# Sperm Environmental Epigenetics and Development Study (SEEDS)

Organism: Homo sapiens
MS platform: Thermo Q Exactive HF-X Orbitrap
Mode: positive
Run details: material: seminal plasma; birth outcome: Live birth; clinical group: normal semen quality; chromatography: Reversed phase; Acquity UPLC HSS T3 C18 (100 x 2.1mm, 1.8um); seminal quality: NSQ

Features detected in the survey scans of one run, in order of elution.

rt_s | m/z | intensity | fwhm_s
191 | 409.2142 | 2.5e6 | 6
191 | 262.0920 | 1.2e6 | 5
193 | 211.1442 | 1.4e6 | 9
194 | 132.1020 | 1.5e7 | 17
194 | 217.0504 | 5.4e6 | 4
194 | 177.0579 | 1.4e6 | 6
194 | 130.9631 | 1.0e6 | 75
194 | 159.0473 | 1.0e6 | 6
196 | 163.9767 | 1.9e7 | 10
196 | 140.0683 | 3.7e6 | 17
196 | 139.0731 | 1.7e6 | 25
196 | 161.9814 | 1.3e6 | 58
196 | 162.9893 | 1.1e6 | 42
198 | 164.9846 | 1.9e7 | 16
198 | 116.9860 | 1.8e7 | 16
198 | 149.0123 | 8.2e6 | 32
198 | 118.9791 | 4.4e6 | 39
198 | 407.2089 | 2.9e6 | 6
198 | 136.0758 | 1.5e6 | 11
201 | 262.1648 | 2.6e7 | 5
201 | 310.1760 | 1.8e6 | 12
202 | 120.0784 | 1.4e7 | 6
202 | 109.0649 | 1.2e7 | 4
202 | 93.0699 | 1.2e7 | 9
202 | 119.0731 | 1.2e7 | 4
202 | 79.0543 | 1.1e7 | 4
202 | 135.0805 | 9.4e6 | 4
202 | 102.0465 | 9.3e6 | 3
202 | 119.9981 | 8.3e6 | 3
202 | 105.0699 | 8.1e6 | 4
202 | 269.1107 | 7.6e6 | 3
202 | 132.0526 | 7.0e6 | 4
202 | 120.0852 | 6.8e6 | 4
202 | 120.1053 | 6.4e6 | 3
202 | 150.0631 | 4.7e6 | 4
202 | 120.0730 | 4.5e6 | 4
202 | 148.0757 | 4.5e6 | 3
202 | 163.0756 | 3.8e6 | 3
202 | 104.0621 | 3.6e6 | 4
202 | 166.6246 | 3.1e6 | 3
202 | 165.5501 | 2.8e6 | 3
202 | 92.0576 | 2.6e6 | 3
202 | 165.0785 | 2.1e6 | 4
202 | 120.0840 | 1.1e7 | 4
202 | 120.0897 | 9.8e6 | 4
202 | 120.0567 | 4.7e6 | 4
202 | 120.0865 | 3.8e6 | 4
204 | 167.0563 | 1.2e7 | 3
204 | 166.1006 | 3.2e6 | 5
204 | 166.0493 | 1.2e6 | 9
204 | 542.2693 | 1.2e6 | 6
205 | 132.9583 | 1.7e7 | 6
205 | 150.9689 | 1.3e7 | 6
205 | 134.9965 | 1.3e7 | 6
205 | 173.0288 | 1.0e7 | 6
205 | 149.0122 | 1.0e7 | 6
205 | 407.2042 | 1.8e6 | 6
205 | 322.1662 | 1.6e6 | 17
206 | 102.9703 | 9.7e6 | 25
206 | 120.9809 | 5.7e6 | 29
206 | 159.0132 | 5.4e6 | 60
206 | 181.9872 | 3.8e6 | 65
206 | 153.1275 | 3.7e6 | 337
206 | 230.1387 | 2.5e6 | 5
206 | 161.0121 | 2.1e6 | 15
206 | 175.9885 | 1.2e6 | 64
206 | 130.9653 | 1.2e6 | 61
208 | 116.9859 | 2.2e7 | 9
208 | 140.0683 | 4.4e6 | 13
208 | 98.9842 | 1.7e6 | 57
208 | 187.0081 | 1.5e6 | 144
208 | 122.0965 | 1.1e6 | 39
208 | 178.9638 | 1.1e6 | 57
208 | 212.0915 | 9.6e5 | 6
210 | 215.1391 | 3.1e6 | 18
211 | 164.9845 | 2.3e7 | 9
211 | 499.2205 | 3.6e6 | 6
211 | 324.1532 | 2.9e6 | 4
212 | 282.8152 | 2.6e6 | 10
212 | 345.2131 | 1.9e6 | 9
212 | 115.0390 | 1.5e6 | 13
214 | 188.1156 | 1.6e7 | 4
214 | 564.9120 | 6.8e6 | 4
214 | 423.9354 | 3.9e6 | 4
214 | 424.1862 | 2.7e6 | 4
215 | 486.9773 | 1.1e7 | 7
215 | 648.6337 | 6.8e6 | 7
215 | 316.1502 | 6.6e6 | 6
215 | 245.0953 | 4.2e6 | 13
215 | 862.9327 | 4.1e6 | 5
215 | 187.1442 | 2.2e6 | 6
215 | 187.1078 | 9.2e5 | 10
217 | 575.6238 | 2.6e7 | 6
217 | 276.1804 | 2.4e7 | 5
217 | 432.7214 | 7.3e6 | 6
217 | 504.2464 | 6.0e6 | 6
217 | 152.0568 | 4.2e6 | 4
217 | 441.4562 | 1.9e6 | 6
217 | 445.4488 | 1.9e6 | 6
217 | 445.6998 | 1.7e6 | 6
217 | 583.2854 | 1.5e6 | 6
217 | 339.0677 | 1.1e6 | 19
218 | 132.9583 | 1.6e7 | 13
218 | 254.1361 | 1.1e7 | 4
218 | 232.1451 | 4.1e6 | 10
218 | 195.0628 | 1.5e6 | 10
218 | 129.0546 | 1.0e6 | 16
220 | 173.0289 | 1.2e7 | 25
220 | 150.9689 | 1.1e7 | 34
220 | 176.9845 | 1.4e6 | 56
220 | 467.2166 | 1.2e6 | 6
221 | 122.0577 | 1.5e7 | 5
221 | 427.9409 | 1.9e6 | 6
221 | 99.0441 | 9.6e5 | 60
223 | 104.1071 | 2.1e7 | 9
223 | 341.1454 | 6.4e6 | 6
223 | 591.7951 | 5.3e6 | 4
223 | 592.0450 | 3.1e6 | 6
223 | 127.0503 | 2.7e6 | 6
224 | 482.9676 | 9.9e6 | 4
224 | 483.2182 | 9.9e6 | 4
224 | 169.0972 | 3.9e6 | 6
224 | 643.6213 | 3.3e6 | 6
224 | 366.6615 | 1.8e6 | 9
226 | 173.0809 | 1.5e7 | 4
226 | 461.2284 | 1.0e7 | 6
226 | 655.9748 | 6.7e6 | 4
226 | 492.9846 | 6.4e6 | 4
226 | 233.1518 | 6.3e6 | 16
226 | 541.2762 | 5.5e6 | 6
226 | 144.1020 | 5.1e6 | 6
226 | 393.9876 | 4.3e6 | 4
226 | 394.1880 | 3.3e6 | 4
226 | 394.3885 | 2.3e6 | 4
226 | 541.5265 | 2.3e6 | 4
226 | 584.5975 | 2.2e6 | 4
226 | 115.0390 | 1.0e6 | 10
227 | 132.9584 | 1.5e7 | 12
227 | 136.0758 | 1.5e7 | 6
227 | 182.0813 | 1.2e7 | 6
227 | 123.0442 | 9.0e6 | 6
227 | 165.0547 | 6.7e6 | 10
227 | 333.1056 | 4.7e6 | 7
227 | 91.0543 | 4.6e6 | 6
227 | 316.1325 | 2.8e6 | 9
227 | 95.0492 | 2.6e6 | 6
227 | 137.0598 | 2.3e6 | 6
228 | 191.0735 | 2.6e7 | 6
228 | 205.0891 | 7.3e6 | 6
228 | 250.0761 | 4.4e6 | 6
228 | 159.0473 | 2.2e6 | 4
228 | 281.0137 | 2.1e6 | 6
228 | 149.0266 | 2.0e6 | 6
228 | 111.0109 | 2.0e6 | 6
228 | 125.0266 | 1.4e6 | 6
228 | 192.0731 | 1.2e6 | 6
228 | 141.0525 | 1.0e6 | 7
228 | 280.0060 | 9.9e5 | 6
228 | 265.0415 | 9.2e5 | 6
230 | 486.4717 | 2.0e7 | 6
230 | 486.7224 | 2.0e7 | 6
230 | 149.0123 | 1.5e7 | 25
230 | 648.2934 | 6.7e6 | 4
230 | 487.2237 | 4.5e6 | 6
230 | 263.0921 | 3.0e6 | 6
230 | 154.0500 | 2.0e6 | 6
231 | 102.9703 | 7.6e6 | 25
231 | 139.0731 | 5.0e6 | 32
231 | 90.9767 | 9.3e5 | 53
233 | 283.1037 | 2.9e6 | 6
234 | 504.5772 | 7.2e6 | 7
234 | 504.9114 | 2.9e6 | 7
234 | 129.1023 | 1.2e6 | 7
234 | 394.5856 | 9.5e5 | 10
236 | 132.1020 | 1.8e7 | 38
236 | 492.7294 | 1.3e7 | 6
236 | 223.0636 | 1.2e7 | 90
236 | 492.4787 | 1.1e7 | 6
236 | 400.1965 | 5.7e6 | 4
236 | 229.1183 | 5.2e6 | 4
236 | 84.0808 | 4.8e6 | 120
236 | 656.3028 | 3.9e6 | 6
236 | 493.2307 | 3.2e6 | 6
236 | 532.9256 | 3.1e6 | 6
236 | 313.1234 | 3.0e6 | 4
236 | 113.1074 | 2.6e6 | 7
236 | 300.3991 | 2.3e6 | 4
236 | 141.0523 | 2.2e6 | 4
236 | 248.1260 | 2.0e6 | 6
236 | 394.1843 | 1.9e6 | 6
236 | 194.1176 | 1.7e6 | 7
236 | 300.6500 | 1.7e6 | 4
236 | 88.0394 | 1.6e6 | 28
236 | 394.3847 | 1.5e6 | 6
236 | 124.0394 | 1.4e6 | 52
236 | 584.9253 | 1.2e6 | 7
236 | 156.1020 | 9.4e5 | 7
236 | 115.0390 | 9.2e5 | 9
237 | 358.1649 | 1.4e7 | 12
237 | 249.0843 | 1.9e6 | 9
239 | 429.1219 | 1.9e7 | 4
239 | 149.0123 | 1.6e7 | 15
239 | 121.0285 | 6.8e6 | 4
239 | 335.0974 | 6.7e6 | 4
239 | 120.9809 | 4.1e6 | 26
239 | 83.0216 | 2.0e6 | 28
239 | 299.0813 | 1.8e6 | 6
239 | 154.0840 | 8.8e5 | 53
240 | 171.0628 | 3.5e6 | 6
243 | 413.2233 | 2.4e7 | 6
243 | 413.4740 | 2.0e7 | 6
243 | 318.1910 | 2.0e6 | 10
244 | 463.8969 | 2.5e6 | 6
244 | 348.1743 | 1.6e6 | 7
244 | 320.2066 | 1.3e6 | 9
246 | 494.9110 | 8.1e6 | 6
246 | 452.2064 | 1.5e6 | 8
246 | 602.6068 | 1.2e6 | 8
246 | 213.0982 | 1.1e6 | 14
246 | 741.8636 | 9.9e5 | 5
248 | 136.0756 | 5.7e6 | 6
248 | 239.0788 | 3.9e6 | 6
248 | 235.0801 | 2.9e6 | 15
248 | 268.2144 | 2.3e6 | 6
249 | 163.9767 | 2.2e7 | 46
249 | 132.9583 | 1.5e7 | 18
249 | 134.9965 | 1.4e7 | 30
249 | 134.1176 | 8.5e6 | 149
249 | 166.0863 | 5.4e6 | 34
249 | 140.0683 | 4.3e6 | 28
249 | 607.6106 | 3.4e6 | 5
249 | 162.9914 | 2.6e6 | 260
249 | 133.0347 | 1.9e6 | 28
249 | 149.0027 | 1.6e6 | 301
251 | 301.1157 | 1.5e7 | 6
251 | 488.7328 | 1.2e7 | 4
251 | 116.0707 | 1.1e7 | 6
251 | 91.0543 | 3.8e6 | 6
251 | 137.0792 | 1.8e6 | 6
251 | 119.0493 | 1.3e6 | 6
251 | 262.1073 | 1.2e6 | 6
251 | 147.0442 | 1.0e6 | 6
251 | 121.0649 | 1.0e6 | 9
251 | 153.0523 | 9.7e5 | 11
252 | 323.1874 | 2.4e7 | 6
252 | 627.3163 | 5.1e6 | 6
252 | 627.5171 | 4.6e6 | 6
252 | 290.1660 | 3.4e6 | 7
252 | 627.1161 | 2.8e6 | 6
252 | 627.7176 | 2.5e6 | 6
252 | 522.9316 | 2.4e6 | 6
252 | 621.9142 | 1.4e6 | 4
252 | 783.8939 | 1.2e6 | 6
252 | 622.1152 | 1.2e6 | 10
252 | 522.7647 | 1.2e6 | 7
252 | 627.9181 | 1.1e6 | 7
253 | 149.0123 | 1.8e7 | 12
253 | 523.0990 | 1.9e6 | 6
255 | 456.9827 | 5.5e6 | 6
255 | 269.2223 | 5.1e6 | 6
255 | 457.2333 | 4.5e6 | 6
255 | 608.9750 | 2.2e6 | 6
255 | 537.4380 | 1.2e6 | 6
255 | 491.9149 | 1.1e6 | 14
257 | 157.0836 | 2.4e7 | 6
257 | 357.6928 | 5.3e6 | 10
257 | 357.9435 | 3.7e6 | 10
257 | 476.5884 | 2.8e6 | 10
257 | 413.4739 | 1.8e6 | 7
257 | 516.9095 | 9.0e5 | 14
258 | 552.7623 | 1.4e7 | 4
258 | 521.4949 | 8.2e6 | 4
258 | 203.0535 | 2.6e6 | 6
259 | 194.1176 | 3.7e6 | 8
261 | 353.1922 | 1.1e7 | 4
261 | 342.8609 | 7.0e6 | 8
261 | 217.1046 | 5.1e6 | 6
261 | 201.1234 | 2.2e6 | 10
261 | 513.7881 | 1.9e6 | 6
262 | 84.3808 | 1.3e7 | 4
262 | 481.9985 | 9.3e6 | 5
262 | 482.2491 | 8.0e6 | 5
262 | 642.3290 | 5.2e6 | 5
262 | 337.1937 | 2.1e6 | 5
262 | 345.5155 | 1.6e6 | 7
262 | 477.2564 | 1.1e6 | 10
264 | 350.1783 | 1.9e7 | 7
264 | 516.7819 | 1.8e7 | 7
264 | 84.3814 | 9.9e6 | 7
264 | 355.1663 | 8.2e6 | 7
264 | 84.4642 | 6.8e6 | 5
264 | 84.4651 | 3.9e6 | 5
264 | 524.7644 | 3.7e6 | 7
264 | 386.2271 | 3.4e6 | 7
264 | 126.4455 | 2.5e6 | 5
264 | 457.5681 | 2.0e6 | 8
264 | 532.7497 | 2.0e6 | 8
264 | 337.8788 | 2.0e6 | 5
264 | 84.5478 | 1.9e6 | 5
264 | 442.2767 | 1.7e6 | 7
264 | 532.2465 | 1.7e6 | 5
264 | 331.8538 | 1.4e6 | 5
264 | 318.5055 | 1.4e6 | 7
264 | 358.1714 | 1.4e6 | 5
264 | 126.4470 | 1.3e6 | 8
264 | 352.1684 | 1.2e6 | 5
264 | 126.5708 | 1.1e6 | 5
264 | 337.8470 | 9.0e5 | 7
265 | 149.0122 | 1.9e7 | 13
265 | 427.2165 | 1.6e7 | 5
265 | 527.7729 | 7.9e6 | 7
265 | 391.5470 | 1.7e6 | 5
265 | 352.1837 | 1.5e6 | 5
266 | 247.1287 | 9.4e6 | 4
266 | 702.8396 | 8.0e6 | 9
266 | 492.7289 | 1.5e6 | 6
268 | 160.0757 | 1.2e7 | 4
268 | 91.0542 | 7.1e6 | 4
268 | 656.3018 | 2.9e6 | 9
268 | 492.4777 | 2.2e6 | 5
268 | 565.2640 | 1.5e6 | 5
268 | 640.7971 | 1.5e6 | 8
268 | 385.2556 | 1.2e6 | 12
269 | 659.3342 | 1.6e7 | 6
269 | 174.0914 | 2.2e6 | 5
270 | 380.6951 | 2.5e6 | 5
270 | 650.5592 | 1.5e6 | 5
271 | 116.0706 | 1.6e7 | 4
271 | 482.9966 | 1.3e7 | 7
271 | 571.2800 | 6.6e6 | 6
271 | 521.2392 | 5.1e6 | 7
271 | 491.7313 | 2.8e6 | 6
271 | 495.7239 | 2.7e6 | 6
271 | 649.9847 | 2.7e6 | 6
271 | 491.9822 | 2.6e6 | 6
271 | 187.1442 | 1.8e6 | 6
271 | 428.7115 | 1.6e6 | 6
271 | 495.4725 | 1.4e6 | 6
271 | 660.6296 | 1.2e6 | 6
271 | 71.4417 | 1.1e6 | 6
271 | 655.6404 | 1.0e6 | 7
273 | 86.0964 | 9.4e6 | 7
273 | 433.1928 | 6.6e6 | 6
273 | 520.9887 | 6.0e6 | 7
273 | 694.3157 | 4.2e6 | 7
273 | 360.1221 | 3.4e6 | 4
273 | 665.3053 | 2.6e6 | 6
273 | 499.4812 | 2.5e6 | 7
273 | 499.2306 | 2.2e6 | 7
273 | 963.4830 | 1.6e6 | 6
273 | 428.9622 | 1.4e6 | 6
273 | 71.4046 | 1.0e6 | 6
274 | 409.5542 | 1.2e7 | 4
276 | 555.7973 | 2.2e7 | 8
276 | 555.5466 | 2.0e7 | 7
276 | 556.2987 | 5.5e6 | 4
276 | 230.1519 | 5.4e6 | 6
276 | 120.0656 | 3.6e6 | 8
276 | 219.0540 | 3.1e6 | 10
277 | 668.3050 | 8.8e6 | 4
277 | 124.0394 | 6.3e6 | 5
277 | 70.0652 | 1.7e6 | 7
278 | 134.9965 | 1.2e7 | 30
278 | 343.6298 | 1.1e7 | 4
278 | 252.1398 | 7.1e6 | 13
278 | 229.1632 | 5.4e6 | 13
278 | 273.1183 | 4.3e6 | 11
278 | 145.0496 | 3.9e6 | 156
278 | 229.1751 | 3.3e6 | 11
278 | 229.2183 | 1.7e6 | 11
280 | 323.8537 | 3.8e6 | 6
280 | 85.0284 | 3.6e6 | 6
280 | 523.2481 | 2.6e6 | 13
280 | 87.0998 | 2.6e6 | 13
281 | 230.1523 | 1.1e7 | 11
281 | 457.3019 | 7.2e6 | 10
281 | 70.0652 | 2.5e6 | 9
281 | 654.5303 | 2.1e6 | 6
281 | 86.0957 | 1.5e6 | 10
281 | 137.0597 | 1.5e6 | 4
281 | 212.1283 | 1.1e6 | 13
283 | 479.2839 | 9.2e6 | 10
283 | 229.3710 | 2.8e6 | 8
283 | 228.9370 | 2.4e6 | 11
283 | 501.2660 | 2.3e6 | 10
283 | 158.0812 | 1.6e6 | 8
284 | 550.0109 | 7.4e6 | 6
284 | 549.7601 | 6.7e6 | 6
284 | 486.8988 | 1.8e6 | 9
284 | 229.1689 | 1.2e6 | 13
287 | 149.0122 | 2.1e7 | 17
287 | 492.9026 | 1.0e7 | 7
287 | 555.7928 | 7.2e6 | 9
287 | 517.7519 | 7.2e6 | 7
287 | 146.0602 | 4.1e6 | 4
287 | 277.6502 | 2.9e6 | 7
287 | 144.0809 | 2.7e6 | 4
287 | 552.4996 | 2.1e6 | 6
287 | 381.2117 | 2.1e6 | 6
287 | 596.8928 | 1.8e6 | 9
